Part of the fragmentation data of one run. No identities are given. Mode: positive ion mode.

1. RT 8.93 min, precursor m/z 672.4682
115.081 20
117.096 58
133.091 40
157.127 21
175.137 32
177.117 21
669.446 35
669.950 22
670.457 100
670.958 86

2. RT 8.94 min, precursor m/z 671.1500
117.097 100
133.091 81
157.128 40
175.137 73
177.117 47
233.180 40
389.255 41
447.294 37
563.374 33
669.444 93

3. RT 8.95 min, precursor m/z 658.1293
87.050 57
89.066 73
99.086 48
115.081 43
117.096 100
133.091 98
175.137 72
177.118 42
233.178 43
447.290 52

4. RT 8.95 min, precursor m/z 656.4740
89.065 64
99.085 59
115.079 47
117.096 100
133.090 81
157.127 47
175.137 80
177.117 48
233.178 44
505.332 35

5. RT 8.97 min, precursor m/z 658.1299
87.051 31
89.067 32
99.086 42
117.096 100
133.091 72
157.127 30
175.138 50
177.118 36
447.294 34
505.339 29

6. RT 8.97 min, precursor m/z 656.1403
115.080 46
117.096 100
133.091 42
157.126 37
175.137 58
177.115 55
233.179 26
389.254 38
447.291 29
505.340 27

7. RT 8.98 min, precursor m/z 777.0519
87.050 28
103.043 30
115.080 26
117.096 100
157.128 29
175.138 68
186.130 33
233.179 36
447.294 30
607.373 32

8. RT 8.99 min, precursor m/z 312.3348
88.082 100
121.034 32
167.040 16
310.319 19

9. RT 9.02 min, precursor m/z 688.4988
115.080 30
117.096 100
157.127 32
175.137 56
233.177 30
389.254 48
447.294 49
505.336 31
563.377 31
621.422 26

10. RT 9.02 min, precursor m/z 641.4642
117.095 100
133.091 53
157.127 42
175.137 85
233.178 46
389.255 43
447.292 58
505.337 61
621.418 45
639.407 58

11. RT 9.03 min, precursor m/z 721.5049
87.050 25
89.064 31
99.084 26
115.080 34
117.095 100
133.090 75
157.127 51
175.136 69
177.116 40
233.180 39

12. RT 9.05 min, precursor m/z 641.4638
117.096 100
133.090 45
175.137 82
233.177 40
389.252 56
447.294 52
505.336 55
563.376 43
639.407 52
639.747 53

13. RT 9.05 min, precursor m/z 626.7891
117.096 27
223.067 44
225.046 21
285.012 31
299.066 43
355.072 100
356.075 28
359.033 25
371.104 28
447.296 19

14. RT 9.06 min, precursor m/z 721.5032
89.065 35
99.086 46
115.081 41
117.095 100
133.092 70
157.127 38
175.138 57
177.116 35
233.179 35
721.492 69

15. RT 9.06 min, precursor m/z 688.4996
99.085 34
115.080 51
117.096 100
133.091 66
157.127 58
175.137 70
233.177 52
389.254 37
447.294 39
505.338 41

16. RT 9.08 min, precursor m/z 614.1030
117.096 68
133.092 32
175.138 58
233.180 30
349.187 32
355.073 100
389.254 47
447.295 57
505.335 40
563.374 29

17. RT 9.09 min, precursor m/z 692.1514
87.051 31
89.065 31
99.086 65
115.080 33
117.095 100
133.091 65
157.128 43
175.138 73
177.117 35
233.177 28

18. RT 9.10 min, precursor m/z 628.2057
223.068 61
225.047 27
285.012 44
299.065 55
300.065 15
355.073 100
356.073 38
357.070 18
359.031 23
371.104 21

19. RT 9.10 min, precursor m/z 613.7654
99.085 51
117.095 100
175.138 85
233.177 49
355.073 51
389.254 80
447.296 82
505.332 93
523.311 48
563.377 64

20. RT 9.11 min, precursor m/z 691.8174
89.066 36
99.087 52
115.080 44
117.096 100
133.091 76
157.127 62
175.137 79
177.116 35
233.178 45
447.294 36

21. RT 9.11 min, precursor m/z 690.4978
89.065 53
99.086 45
115.080 60
117.095 100
133.090 93
157.127 54
175.138 87
177.116 46
233.178 45
389.252 47

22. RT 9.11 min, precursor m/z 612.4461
117.096 100
157.127 32
175.137 51
389.251 65
447.295 68
505.335 50
563.374 44
610.065 37
610.399 36
610.730 34

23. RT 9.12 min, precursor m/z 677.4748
87.050 38
89.066 58
99.086 40
117.096 100
133.091 65
157.128 31
175.136 72
177.117 39
233.178 39
447.293 34

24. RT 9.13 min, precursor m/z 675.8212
87.050 42
89.065 62
99.085 37
115.081 41
117.096 100
133.091 92
157.126 47
175.137 91
177.116 44
233.179 39

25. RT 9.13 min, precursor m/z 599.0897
117.097 74
175.137 44
233.179 38
331.212 41
389.253 57
447.293 100
479.283 31
505.334 64
563.379 41
595.366 42

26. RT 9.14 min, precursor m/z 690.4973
87.051 40
89.065 35
115.080 47
117.096 100
133.091 74
175.137 91
177.118 44
233.178 43
389.253 50
447.296 45

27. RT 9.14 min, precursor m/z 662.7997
87.049 47
89.065 32
99.086 37
115.081 59
117.095 100
133.091 68
157.126 39
175.137 65
177.116 38
233.180 34

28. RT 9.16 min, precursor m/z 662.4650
115.080 43
117.096 100
133.090 58
157.127 32
175.137 61
177.114 32
233.179 34
389.251 30
447.286 32
535.347 29

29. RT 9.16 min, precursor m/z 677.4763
87.050 35
115.082 30
117.096 100
133.091 65
157.127 32
175.137 70
177.117 32
389.252 30
447.295 38
505.336 38

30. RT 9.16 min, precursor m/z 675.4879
99.086 49
115.080 38
117.096 100
133.092 60
157.127 36
175.138 87
233.179 53
389.251 42
447.293 39
673.440 37

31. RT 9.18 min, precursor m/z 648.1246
87.049 28
89.065 28
99.086 27
115.080 28
117.097 100
133.091 49
157.126 35
175.138 77
233.177 36
447.293 35

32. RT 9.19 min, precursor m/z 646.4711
89.065 47
115.081 38
117.095 100
133.090 77
157.126 45
175.137 80
177.118 48
233.177 47
447.294 35
505.326 32

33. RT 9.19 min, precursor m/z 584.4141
115.082 55
117.096 99
175.138 71
301.162 71
313.203 59
389.254 88
447.293 100
505.336 71
551.339 52
582.373 52

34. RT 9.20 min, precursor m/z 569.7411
117.096 67
175.138 75
233.175 40
331.213 74
389.252 100
447.292 61
449.274 43
505.341 61
507.314 39
563.380 44

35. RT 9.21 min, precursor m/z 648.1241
99.086 53
115.079 39
117.096 100
133.090 55
157.127 32
175.137 69
389.255 40
447.293 41
505.332 36
563.379 33

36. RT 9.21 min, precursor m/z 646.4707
99.085 32
115.080 47
117.096 100
133.091 69
157.128 31
175.137 55
233.181 47
389.253 36
447.297 54
505.332 42

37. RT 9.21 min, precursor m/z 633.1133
87.049 37
115.081 37
117.096 100
133.092 50
157.128 36
175.137 82
177.118 46
447.292 37
505.334 47
630.084 37

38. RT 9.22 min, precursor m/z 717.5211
99.085 36
115.081 40
117.096 100
157.128 34
175.137 80
233.179 53
389.253 39
447.294 47
505.336 38
563.376 33

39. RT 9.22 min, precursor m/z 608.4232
87.051 49
115.081 46
117.096 100
157.127 48
175.137 90
313.201 50
447.294 89
505.338 60
605.407 66
605.736 64

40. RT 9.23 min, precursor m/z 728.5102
99.086 6
117.096 16
175.137 9
389.253 11
447.295 12
505.335 11
563.377 11
621.418 7
679.460 8
728.499 100

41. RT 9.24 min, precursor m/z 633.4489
87.050 38
115.081 35
117.096 100
133.090 45
175.138 71
233.176 32
389.251 45
447.292 54
505.335 41
563.377 39

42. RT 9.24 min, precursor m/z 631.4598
115.080 49
117.095 100
133.090 53
157.126 43
175.138 79
233.180 43
389.250 66
447.290 65
505.333 42
563.371 38

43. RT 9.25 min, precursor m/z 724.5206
117.096 100
133.090 35
157.127 32
175.138 72
233.178 50
389.250 42
447.294 48
505.334 49
563.379 41
679.459 31

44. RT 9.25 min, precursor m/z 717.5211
115.080 49
117.096 100
157.127 43
175.137 75
233.178 38
389.254 44
447.293 47
505.335 34
713.806 53
714.146 46

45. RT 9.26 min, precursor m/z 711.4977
87.050 32
89.066 36
99.086 38
115.080 25
117.096 100
133.091 58
157.127 34
175.138 69
177.116 39
233.180 27

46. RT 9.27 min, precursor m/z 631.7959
115.082 31
117.096 100
133.091 37
175.138 53
389.251 53
447.292 66
505.332 50
563.378 45
581.347 31
629.411 35

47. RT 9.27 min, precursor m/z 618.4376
87.050 50
99.086 34
117.096 100
133.090 56
175.138 87
389.253 61
447.295 69
505.337 47
563.376 34
595.368 35

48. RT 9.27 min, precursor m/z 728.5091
99.086 45
117.096 100
133.091 45
175.137 84
389.254 72
447.295 82
505.333 84
563.377 49
621.422 60
679.464 41

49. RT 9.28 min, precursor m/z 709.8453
87.049 24
99.086 30
115.081 34
117.096 100
133.091 51
157.127 36
175.138 65
177.117 28
233.179 27
707.795 25

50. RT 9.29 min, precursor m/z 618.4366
117.096 96
133.091 57
175.138 93
233.179 44
363.201 45
389.256 78
447.295 100
505.340 88
563.379 54
595.370 54

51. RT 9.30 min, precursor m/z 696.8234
87.050 28
89.065 34
99.086 39
115.081 42
117.096 100
133.091 67
157.127 48
175.137 76
177.117 38
233.179 40

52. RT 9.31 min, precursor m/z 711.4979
99.086 36
115.081 33
117.096 100
133.091 45
157.126 23
175.138 51
233.178 31
447.294 25
505.337 25
563.382 22

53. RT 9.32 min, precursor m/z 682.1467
87.050 29
89.065 43
99.085 37
115.081 45
117.096 100
133.091 69
157.128 32
175.137 46
177.117 47
233.177 30

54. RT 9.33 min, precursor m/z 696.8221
87.049 52
99.087 53
115.080 53
117.095 100
133.091 75
157.127 50
175.136 89
177.117 48
447.295 44
505.336 51

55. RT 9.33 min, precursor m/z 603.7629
117.096 88
133.090 53
157.109 49
157.127 47
175.137 79
389.254 100
447.291 98
493.300 61
505.336 74
563.379 51

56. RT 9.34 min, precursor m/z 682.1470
99.087 32
115.080 30
117.095 100
133.091 51
157.126 31
175.138 69
177.118 26
233.178 28
447.294 36
679.454 27

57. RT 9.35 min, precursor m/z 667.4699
87.050 52
89.065 56
99.086 47
117.096 100
133.091 73
157.127 46
175.137 74
233.181 44
389.250 39
664.439 40

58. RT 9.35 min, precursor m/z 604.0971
99.086 47
117.095 93
133.091 46
175.136 94
313.201 56
389.256 99
447.293 100
493.299 47
505.340 67
563.380 81

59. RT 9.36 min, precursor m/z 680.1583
87.049 35
99.086 41
115.080 44
117.096 100
133.091 48
175.137 68
447.290 48
505.337 38
563.380 33
678.107 33

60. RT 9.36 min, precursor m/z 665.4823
87.049 51
89.065 41
99.086 43
117.096 100
133.091 99
157.127 41
175.136 71
177.118 40
233.178 44
447.296 34

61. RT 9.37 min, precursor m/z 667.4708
87.049 35
99.086 45
115.081 27
117.097 100
133.090 53
157.127 44
175.138 74
177.116 33
447.291 34
505.335 27

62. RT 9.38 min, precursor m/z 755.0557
117.096 100
157.127 37
175.137 71
233.179 44
389.253 50
447.295 59
505.336 59
563.378 47
621.419 42
679.462 38

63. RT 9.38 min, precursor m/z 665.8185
87.049 42
89.065 37
115.080 35
117.096 100
133.091 60
157.127 44
175.138 77
233.178 34
447.290 39
505.331 42

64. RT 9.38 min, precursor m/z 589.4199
117.096 100
175.137 63
313.201 44
331.213 38
389.253 80
447.297 89
505.337 76
563.380 66
565.361 37
587.555 55

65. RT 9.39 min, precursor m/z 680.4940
117.096 73
133.091 37
175.137 55
233.177 39
389.253 40
447.293 39
505.336 46
678.107 84
678.445 100
678.776 67

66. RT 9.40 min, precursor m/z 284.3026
70.071 4
83.091 5
84.086 13
95.094 4
98.102 6
266.289 16
267.293 3
284.299 100

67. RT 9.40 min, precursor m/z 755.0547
115.081 41
117.096 100
175.137 74
233.179 44
389.254 55
447.296 78
505.337 63
563.379 53
621.420 52
679.463 38

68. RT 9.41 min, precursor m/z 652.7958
115.080 54
117.096 90
133.090 81
157.127 54
175.137 100
233.177 58
389.252 47
447.291 42
505.333 62
563.376 49

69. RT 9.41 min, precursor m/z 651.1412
115.081 37
117.097 100
133.091 49
157.128 51
175.137 65
389.251 37
447.294 48
505.332 48
563.376 41
649.430 47

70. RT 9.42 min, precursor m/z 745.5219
117.096 100
133.091 41
157.127 44
175.137 80
233.179 53
389.254 44
447.293 58
505.337 45
621.421 40
745.516 48

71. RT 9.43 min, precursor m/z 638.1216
117.096 100
133.092 41
157.126 40
175.138 81
233.178 43
389.253 45
505.336 45
635.413 65
635.660 59
635.915 53

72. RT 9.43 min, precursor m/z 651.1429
117.096 100
175.137 80
389.254 62
447.294 72
505.336 61
563.378 52
621.417 60
648.754 66
649.093 72
649.426 48

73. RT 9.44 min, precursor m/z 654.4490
117.096 100
133.092 58
175.137 82
233.179 39
389.251 86
447.291 99
505.332 83
563.375 58
621.417 60
639.389 40

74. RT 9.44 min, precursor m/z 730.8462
89.066 28
99.086 38
115.080 40
117.095 100
133.090 67
157.127 30
175.138 80
177.116 32
233.178 30
727.475 37

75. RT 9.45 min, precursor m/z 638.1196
99.084 36
115.081 40
117.096 100
157.127 37
175.138 79
233.178 38
389.254 66
447.294 64
505.336 57
563.379 46

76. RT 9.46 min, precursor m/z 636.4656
117.096 100
133.091 39
175.137 65
233.179 39
389.252 51
447.295 76
505.337 61
563.380 41
621.417 37
634.419 35

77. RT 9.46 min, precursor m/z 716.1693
89.065 34
99.086 54
115.080 57
117.096 100
133.091 86
157.126 44
175.137 95
177.117 49
233.178 47
713.139 39

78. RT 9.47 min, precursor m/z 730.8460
87.050 36
99.086 47
115.081 34
117.096 100
133.091 67
157.128 47
175.138 94
177.117 35
233.179 51
727.478 52

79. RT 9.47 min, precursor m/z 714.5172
89.066 33
99.085 46
115.080 32
117.096 100
133.090 59
157.127 40
175.137 85
177.117 43
233.177 41
712.802 36

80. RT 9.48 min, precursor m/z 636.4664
115.081 46
117.096 100
175.137 84
389.253 71
447.294 79
505.336 77
563.379 68
621.418 46
634.084 62
634.422 58

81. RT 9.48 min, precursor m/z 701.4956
99.085 49
115.081 42
117.096 98
133.091 63
157.128 37
175.138 68
233.179 37
698.456 100
698.954 58
699.465 41

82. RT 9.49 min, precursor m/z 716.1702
87.050 35
89.066 36
99.086 43
115.079 37
117.096 100
133.091 70
157.127 40
175.137 80
177.118 40
233.180 41

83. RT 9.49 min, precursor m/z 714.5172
87.050 36
115.081 39
117.096 100
133.091 59
175.137 81
177.118 46
233.178 44
712.126 34
712.469 65
712.801 36

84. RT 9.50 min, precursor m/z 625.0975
115.081 47
117.096 85
133.092 46
175.137 63
389.254 84
447.296 94
505.337 66
563.378 62
621.419 60
622.032 100

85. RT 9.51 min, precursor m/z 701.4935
89.065 31
99.086 38
115.080 32
117.096 100
133.091 59
157.127 32
175.137 62
233.179 36
698.455 73
698.952 40

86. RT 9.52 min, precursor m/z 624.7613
117.095 90
133.091 46
175.137 44
389.253 72
447.296 74
505.337 69
563.376 64
609.382 46
621.422 49
622.032 100

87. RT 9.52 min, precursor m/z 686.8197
87.050 29
99.086 32
115.080 33
117.097 100
133.090 50
157.127 33
175.137 64
233.180 35
683.447 37
683.782 33

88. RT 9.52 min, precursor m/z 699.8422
99.086 34
117.096 100
133.090 57
157.127 36
175.138 74
177.116 41
233.179 44
697.451 57
697.795 50
698.124 52

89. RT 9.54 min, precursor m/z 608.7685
117.096 98
175.137 71
177.115 45
389.254 89
391.234 51
447.294 100
449.275 61
505.334 90
563.376 62
565.359 51

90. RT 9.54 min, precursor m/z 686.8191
87.050 31
99.086 43
117.096 100
133.091 65
157.126 39
175.137 85
177.117 31
233.178 44
505.337 32
683.447 31

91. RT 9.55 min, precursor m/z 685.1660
99.086 34
115.080 38
117.096 100
133.091 59
157.127 39
175.137 55
177.116 37
682.779 34
683.114 41
683.446 69

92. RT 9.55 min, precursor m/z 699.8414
117.096 45
175.137 38
223.067 42
299.066 39
355.072 100
359.030 45
429.092 35
697.454 65
697.791 66
698.125 48

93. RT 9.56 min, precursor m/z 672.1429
87.050 33
99.085 35
115.080 32
117.096 100
133.092 56
157.128 36
175.137 62
233.179 44
669.109 32
669.441 32

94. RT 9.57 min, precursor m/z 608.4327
117.096 80
175.137 58
233.178 44
389.253 87
391.235 44
447.295 100
505.337 83
563.376 56
605.065 58
605.398 42

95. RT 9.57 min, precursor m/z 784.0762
117.096 76
175.137 66
389.253 63
447.295 73
505.335 58
563.378 65
621.421 59
780.849 88
781.183 100
781.519 66

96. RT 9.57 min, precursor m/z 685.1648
99.085 35
117.096 79
175.137 50
233.177 38
389.254 36
447.294 43
505.334 39
682.780 67
683.118 100
683.446 93

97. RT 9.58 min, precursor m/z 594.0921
117.096 64
175.137 42
233.180 29
389.253 71
405.247 36
447.294 100
505.338 71
521.331 28
563.378 43
579.371 34

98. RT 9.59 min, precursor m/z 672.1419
99.085 37
115.081 40
117.096 100
133.090 58
175.137 67
233.179 38
389.253 37
447.292 56
505.334 47
563.377 43

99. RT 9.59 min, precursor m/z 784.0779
117.096 100
175.137 84
389.252 59
447.294 82
505.336 70
563.378 69
621.420 74
780.846 63
781.183 90
781.518 63

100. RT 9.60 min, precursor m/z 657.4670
99.085 37
115.080 37
117.096 100
133.092 52
157.126 43
175.137 76
233.179 43
447.294 50
477.301 37
505.335 41

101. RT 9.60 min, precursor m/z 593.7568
117.097 77
175.137 63
389.254 94
405.249 52
417.267 34
447.295 100
463.288 49
505.336 65
521.331 43
563.381 87

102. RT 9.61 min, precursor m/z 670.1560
117.095 100
133.091 51
175.137 85
389.250 55
447.293 66
505.333 67
563.378 59
621.418 52
668.103 96
668.438 94

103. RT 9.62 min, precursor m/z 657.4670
87.050 43
117.096 100
133.090 47
157.128 49
175.137 67
233.177 46
389.255 46
447.295 57
505.335 53
563.379 47

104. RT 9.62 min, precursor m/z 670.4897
117.096 84
175.137 61
389.251 58
447.293 76
505.332 65
563.377 57
621.418 40
668.104 86
668.438 100
668.773 72

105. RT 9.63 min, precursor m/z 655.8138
117.095 100
133.091 41
175.138 85
233.179 41
389.254 47
447.297 62
505.338 53
621.417 41
653.423 64
654.101 43

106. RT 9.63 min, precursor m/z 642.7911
99.086 35
115.080 45
117.096 100
133.091 44
157.127 41
175.137 60
389.253 39
447.295 38
639.424 85
639.672 38

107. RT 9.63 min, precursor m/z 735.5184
87.049 41
99.085 51
115.081 54
117.096 100
133.090 52
157.126 53
175.138 90
177.117 36
233.178 35
732.489 34

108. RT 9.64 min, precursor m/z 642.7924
115.081 39
117.096 100
133.090 36
157.127 45
175.137 75
389.253 48
447.297 62
505.335 41
563.378 42
639.423 48

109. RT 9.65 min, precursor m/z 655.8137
117.096 100
175.138 73
389.253 64
447.295 73
505.338 58
563.376 50
621.423 59
653.427 85
653.765 93
654.100 49

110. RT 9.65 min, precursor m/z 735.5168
87.049 41
99.086 41
115.081 32
117.096 100
133.091 51
157.127 47
175.137 80
177.116 38
233.179 42
732.486 32

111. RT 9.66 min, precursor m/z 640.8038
117.095 100
133.091 55
157.127 53
175.138 80
389.252 70
447.294 77
505.336 71
563.377 61
621.417 58
639.168 65

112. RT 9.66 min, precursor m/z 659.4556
117.096 85
175.137 77
363.202 55
389.254 100
447.295 94
483.307 57
505.337 87
563.378 68
621.420 71
653.410 54

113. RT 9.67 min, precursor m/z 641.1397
117.096 100
133.090 38
175.137 63
377.217 37
389.253 68
447.294 83
505.336 69
563.379 48
621.419 45
639.418 51

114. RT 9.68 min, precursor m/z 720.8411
87.050 38
99.086 44
115.080 38
117.095 100
133.091 50
157.127 47
175.137 73
177.116 40
233.179 42
717.813 35

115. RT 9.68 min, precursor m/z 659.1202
117.095 100
175.138 68
233.179 44
389.252 86
447.296 97
454.287 43
505.337 88
563.378 66
621.417 61
653.411 61

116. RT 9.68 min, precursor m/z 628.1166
117.096 100
157.125 50
175.137 75
233.180 33
389.254 48
447.293 59
449.273 40
505.335 47
563.378 46
621.418 49

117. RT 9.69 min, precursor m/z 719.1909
99.086 39
117.096 100
133.091 54
157.126 42
175.138 67
177.117 42
233.178 49
716.804 52
717.138 57
717.474 53

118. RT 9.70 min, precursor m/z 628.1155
99.085 46
115.080 42
117.095 100
175.137 59
389.252 75
447.292 87
505.335 95
563.376 46
621.421 55
623.399 43

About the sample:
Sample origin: Mus musculus
Instrument: impact
Extract: 50% methanol
Method: LC-MS C18 positive ESI, maXis Impact
Time: day 7 post-infection
Latitude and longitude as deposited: 32.84 N, 117.26 W
Treatment: Trypanosoma cruzi infection (CL+Luc)
Material: feces
Infection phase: post
Health: Chagas disease (infected)
Accession: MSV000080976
